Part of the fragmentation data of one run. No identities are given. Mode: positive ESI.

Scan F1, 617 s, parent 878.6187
184.0748 100
264.2675 42
265.2660 18
268.0071 18
282.2690 21
283.9971 25
305.9828 16
492.3763 15
506.4885 18
518.4929 27
519.4942 27
520.5136 19
536.5039 67
537.5156 23
541.1744 17
560.5302 15
571.4779 15
577.5247 17
578.2449 22
603.5260 20
689.6381 18
861.6053 18

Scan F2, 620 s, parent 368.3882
96.0902 92
100.1063 59
109.1005 65
144.1044 78
147.1194 76
166.0601 60
177.1701 61
184.0714 73
186.1880 62
196.0721 79
217.1693 72
252.2756 62
266.1392 60
284.3002 64
298.1086 95
306.2877 70
311.1493 62
324.3346 100
325.3435 62
327.2249 66
366.3109 74
368.3908 76

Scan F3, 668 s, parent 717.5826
52.0720 6
124.0873 11
141.9551 5
184.0731 100
185.0753 13
204.0916 6
237.1837 7
253.0756 6
264.2683 6
281.0981 6
287.3176 8
335.9803 6
347.2147 6
486.8248 6
494.5407 6
494.5692 12
575.5064 16
576.5206 8
577.5190 22
578.5244 13
579.5211 13
715.5037 8

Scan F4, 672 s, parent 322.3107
95.0836 14
97.0318 20
146.0703 12
147.0449 12
147.0859 13
148.1195 14
149.0936 13
158.0744 12
176.1004 12
179.1416 14
191.1052 13
192.8734 13
210.1269 12
219.1674 16
243.2164 13
261.1305 12
264.1263 15
275.2284 13
279.0862 13
291.2335 13
320.3004 12
322.3104 100

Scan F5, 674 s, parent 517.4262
86.0975 46
105.0691 51
111.0988 54
113.0665 43
124.0877 43
178.8040 46
179.1763 54
187.1089 50
204.1308 66
227.2495 60
256.2390 50
265.2421 44
308.2882 44
314.2853 49
406.2311 47
480.3961 54
514.5343 46
515.2960 51
515.3568 83
515.3924 72
515.5342 44
517.4321 100

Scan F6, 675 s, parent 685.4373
120.0994 11
132.1030 11
133.0849 11
164.0458 11
217.2023 11
223.0663 13
226.2623 14
242.7956 11
254.2516 11
296.2593 12
299.0653 13
301.0548 13
339.2950 12
355.0705 22
429.0971 18
547.4747 23
548.5165 12
608.3774 12
608.4152 13
665.4556 12
683.4510 13
685.4356 100

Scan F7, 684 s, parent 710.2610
184.0717 6
234.1636 4
333.0695 5
417.1190 5
551.3303 4
573.4836 4
607.4020 5
608.4073 4
652.2150 5
663.4453 5
664.4633 4
665.4459 5
667.2393 100
668.2429 44
669.2374 37
670.2377 18
671.2332 6
685.2496 6
687.2493 4
707.6497 4
708.2672 21
710.2598 5

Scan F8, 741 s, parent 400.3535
79.0506 9
101.0710 8
109.0962 8
119.0858 7
121.8983 8
132.0977 16
135.1191 8
147.1169 11
149.0954 8
151.1162 8
165.1595 8
167.0758 8
179.0987 8
185.0936 10
249.2734 9
259.1645 8
370.9879 7
374.1648 8
379.3194 8
381.3119 8
398.4432 8
400.3567 100

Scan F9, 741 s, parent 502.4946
86.0936 34
93.0724 56
121.0986 54
123.1150 50
165.1212 53
170.1007 43
191.1405 40
192.1201 48
222.1923 42
250.2485 36
253.1999 38
273.2650 36
286.8530 36
305.6823 41
339.2824 40
412.3143 41
429.4122 35
463.3867 40
499.4183 49
500.4227 38
500.4805 37
500.5208 100

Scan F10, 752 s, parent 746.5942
106.0674 4
123.1199 5
124.0850 7
135.1236 4
143.9275 4
184.0725 100
185.0729 5
244.1620 4
267.1501 4
267.2636 5
270.3252 4
340.2969 4
341.3110 4
361.3113 5
480.5075 4
578.4593 4
603.5312 7
605.5447 20
606.5538 23
648.5111 4
743.6088 5
746.6017 9

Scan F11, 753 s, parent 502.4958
102.0709 42
123.0842 42
124.0894 63
124.1206 42
130.0745 57
136.0752 57
137.0927 45
175.1543 45
191.1845 44
255.2276 41
281.0250 44
297.0659 53
303.1714 50
314.2776 52
365.2217 42
371.3557 64
413.3484 42
431.3464 38
500.5199 100
500.5613 51
500.5914 51
502.4990 85

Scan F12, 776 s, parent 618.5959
93.0670 18
95.0857 16
109.1070 21
133.0942 16
163.1532 17
165.0886 19
171.1738 15
207.2184 16
247.2135 20
262.2514 15
264.2676 100
282.2792 37
325.2726 15
345.2965 15
508.5520 19
509.5472 17
572.5586 15
615.4106 15
615.4857 23
616.5826 32
616.6516 19
618.5955 57

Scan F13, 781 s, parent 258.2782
72.9637 9
79.0524 11
81.0407 10
108.1184 9
117.0576 9
117.0726 11
118.0663 12
131.0590 12
133.0499 17
136.0892 11
143.9062 10
145.0818 9
146.0594 47
147.0683 34
172.0909 11
174.0551 9
175.0634 100
176.0687 13
182.1066 9
186.0541 17
188.0702 23
217.1193 10

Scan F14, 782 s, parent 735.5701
164.0068 8
165.1033 8
166.0625 8
166.0950 7
184.0733 100
185.0748 18
186.0847 11
224.1998 7
313.2658 7
348.2083 7
472.5457 7
494.3140 7
494.5669 7
495.5655 7
508.5470 8
510.5587 7
522.5078 7
541.1599 7
560.5013 7
696.4958 7
733.5935 8
735.5760 10

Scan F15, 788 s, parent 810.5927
95.0872 6
119.0879 6
120.9664 5
146.9800 17
165.0930 6
184.0725 100
185.0788 8
207.9956 29
264.2677 6
301.1433 7
339.2895 7
551.4965 6
604.5413 10
605.5479 7
624.5455 5
625.5188 12
627.5318 14
750.5174 13
751.5222 9
752.5355 10
808.5737 9
810.5938 13

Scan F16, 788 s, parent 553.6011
193.0302 8
204.9887 6
234.7775 9
248.1759 7
252.2509 7
282.3189 9
296.3329 13
298.3517 7
299.3620 7
311.2969 19
376.4558 7
405.3808 7
492.5532 7
508.5439 100
508.6219 8
509.5457 48
510.5474 14
517.4533 7
517.5136 8
518.4938 8
550.6271 35
551.6271 42

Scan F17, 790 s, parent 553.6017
87.0964 3
101.0711 4
111.0505 4
149.1008 3
156.9940 3
231.1163 4
245.0363 4
267.2691 4
270.2821 4
282.3145 6
307.2140 3
365.3248 3
403.7067 4
450.5087 4
483.2755 4
508.5448 100
508.6570 4
509.5489 32
509.6527 4
510.5561 8
550.6271 15
551.6321 16

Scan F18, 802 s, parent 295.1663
92.0628 10
103.9878 12
115.9622 15
126.0884 9
137.0928 10
146.0855 10
157.1061 10
172.0817 8
177.1067 9
181.0783 11
185.9874 13
194.1037 8
208.9297 11
212.1167 10
213.1131 100
213.1515 10
214.1161 10
214.1510 13
235.1406 9
237.1143 19
238.1095 10
279.1358 11

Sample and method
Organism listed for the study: Pseudomonas aeruginosa group
Mass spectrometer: maXis
Sample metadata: health: cystic fibrosis; material: sputum culture in artificial CF medium; setting: pH 7
Study: WinCF pH Experiments
